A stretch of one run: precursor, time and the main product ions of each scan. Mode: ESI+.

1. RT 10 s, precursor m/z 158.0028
strong (>30%): 97.0075 106.9919 125.0024
medium (5-30%): 55.9348 78.9971 128.9506 135.9452 146.9612
weak (<5%): 88.9684 153.9558

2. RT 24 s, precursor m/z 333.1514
strong (>30%): 227.2005 333.1518
medium (5-30%): 84.9598 135.0027 310.3785 319.3831
weak (<5%): 149.0595 294.8745 317.3703 321.8845

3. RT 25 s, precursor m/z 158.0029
strong (>30%): 97.0076 106.9919 125.0025
medium (5-30%): 55.9349 78.9972 128.9506 146.9612
weak (<5%): 111.9683 135.9453 153.9558

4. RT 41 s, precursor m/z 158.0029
strong (>30%): 97.0076 106.9919 125.0025
medium (5-30%): 55.9349 78.9972 128.9507 146.9613
weak (<5%): 125.9609 135.9453 153.9559

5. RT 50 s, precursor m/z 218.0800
strong (>30%): 84.9598 191.9414 194.9436 200.1282
medium (5-30%): 102.9703 180.9317 182.9357 200.9260 200.9468 218.0810

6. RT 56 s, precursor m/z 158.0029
strong (>30%): 97.0076 106.9920 125.0025
medium (5-30%): 55.9349 78.9972 128.9507 146.9613
weak (<5%): 135.9454 153.9559

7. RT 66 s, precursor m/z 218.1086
strong (>30%): 84.9598 191.9413 194.9437 200.1281 218.1085
medium (5-30%): 180.9305 190.0865 200.1646 200.9260 200.9469

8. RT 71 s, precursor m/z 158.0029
strong (>30%): 97.0076 106.9920 125.0025
medium (5-30%): 55.9349 78.9972 128.9507
weak (<5%): 135.9454 146.9613 153.9559

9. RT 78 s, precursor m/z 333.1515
strong (>30%): 227.2007 333.1516
medium (5-30%): 135.0029 232.9263 310.3789 319.3827
weak (<5%): 84.9600 308.3667 312.8847 330.8893

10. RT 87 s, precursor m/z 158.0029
strong (>30%): 97.0076 106.9919 125.0025
medium (5-30%): 55.9348 78.9972 128.9506
weak (<5%): 135.9453 146.9613 153.9561

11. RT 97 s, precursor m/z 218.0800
strong (>30%): 84.9598 191.9413 194.9436 200.1281
medium (5-30%): 180.9306 182.9359 190.0862 200.9260 200.9466 218.0810

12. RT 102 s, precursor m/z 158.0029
strong (>30%): 97.0076 106.9919 125.0025
medium (5-30%): 55.9349 78.9972 128.9507
weak (<5%): 135.9453 146.9612 153.9559

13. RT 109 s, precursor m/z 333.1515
strong (>30%): 227.2005 333.1519
medium (5-30%): 84.9600 135.0026 310.3787
weak (<5%): 149.0599 228.2035 297.9961 326.3740 329.8905

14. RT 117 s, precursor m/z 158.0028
strong (>30%): 97.0076 106.9919 125.0025
medium (5-30%): 78.9972

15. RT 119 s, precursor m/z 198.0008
strong (>30%): 174.9850 198.0009
medium (5-30%): 106.9920 125.0025 156.9744 158.0029 176.0133
weak (<5%): 97.0077 175.9841 179.9902

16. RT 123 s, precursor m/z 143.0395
strong (>30%): 79.0180 84.9598 88.0232 120.0236
medium (5-30%): 56.9653 70.0129 97.0076 102.9703 120.9809
weak (<5%): 102.0130

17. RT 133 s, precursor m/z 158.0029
strong (>30%): 97.0076 106.9920 125.0026
medium (5-30%): 78.9972
weak (<5%): 86.0965 90.9767 112.0757 112.1120 148.0185

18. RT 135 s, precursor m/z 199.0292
strong (>30%): 106.9920 125.0026 158.0030
medium (5-30%): 74.0967 97.0077 174.9851 176.0135
weak (<5%): 100.0756 128.9507 146.9615

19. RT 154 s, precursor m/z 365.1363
strong (>30%): 227.2009
medium (5-30%): 171.1382 184.8891 227.1807 228.2043 365.1375
weak (<5%): 55.0552 57.0705 199.1695 300.8848

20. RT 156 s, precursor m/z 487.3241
strong (>30%): 487.3246
medium (5-30%): 57.0704 73.0286 89.0598 109.1257 118.8533 133.0859 343.3941 417.4678 462.9378

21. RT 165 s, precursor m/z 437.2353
strong (>30%): 437.2360
medium (5-30%): 98.9842 227.2009
weak (<5%): 51.7928 59.5741 62.3126 81.5217 91.5173 100.5036

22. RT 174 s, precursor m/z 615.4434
strong (>30%): 227.2004 615.4455
medium (5-30%): 228.2047 272.9271 390.4697 406.8492

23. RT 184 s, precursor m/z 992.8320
strong (>30%): 59.0495 311.2933
medium (5-30%): 312.2968
weak (<5%): 115.1539 175.1336 326.3658 774.3461 779.7784 919.6672

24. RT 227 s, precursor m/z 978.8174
strong (>30%): 311.2940 325.3094
medium (5-30%): 59.0497 339.3249
weak (<5%): 281.7554 326.3144 530.7012 543.0100 810.4732 826.9893

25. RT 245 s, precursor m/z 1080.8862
strong (>30%): 311.2940 339.3259
medium (5-30%): 340.3291
weak (<5%): 57.0705 59.0495 89.0599 311.2574 312.2970 339.2869 339.3670

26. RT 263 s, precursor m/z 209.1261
strong (>30%): 209.1262
medium (5-30%): 87.0439 112.0755 140.0704 206.1977

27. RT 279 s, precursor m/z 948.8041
strong (>30%): 311.2937 339.3258
medium (5-30%): 59.0496 312.2983 340.3318
weak (<5%): 98.8547 100.1051 343.3869 631.7792 918.2418

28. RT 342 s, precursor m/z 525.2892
strong (>30%): 525.2875
medium (5-30%): 227.2009 312.9730 323.9496 408.3466
weak (<5%): 66.0044

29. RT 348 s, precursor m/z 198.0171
strong (>30%): 80.9480 82.9449 106.9917 125.0025 158.0028
medium (5-30%): 62.9821 97.0075 176.0136 198.0173
weak (<5%): 129.9880

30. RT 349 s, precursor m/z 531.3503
strong (>30%): 90.9765 158.9641 531.3481
medium (5-30%): 164.9206 226.9519 306.7868 318.1722 344.2520 392.9845 407.7512

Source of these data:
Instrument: Q Exactive
Study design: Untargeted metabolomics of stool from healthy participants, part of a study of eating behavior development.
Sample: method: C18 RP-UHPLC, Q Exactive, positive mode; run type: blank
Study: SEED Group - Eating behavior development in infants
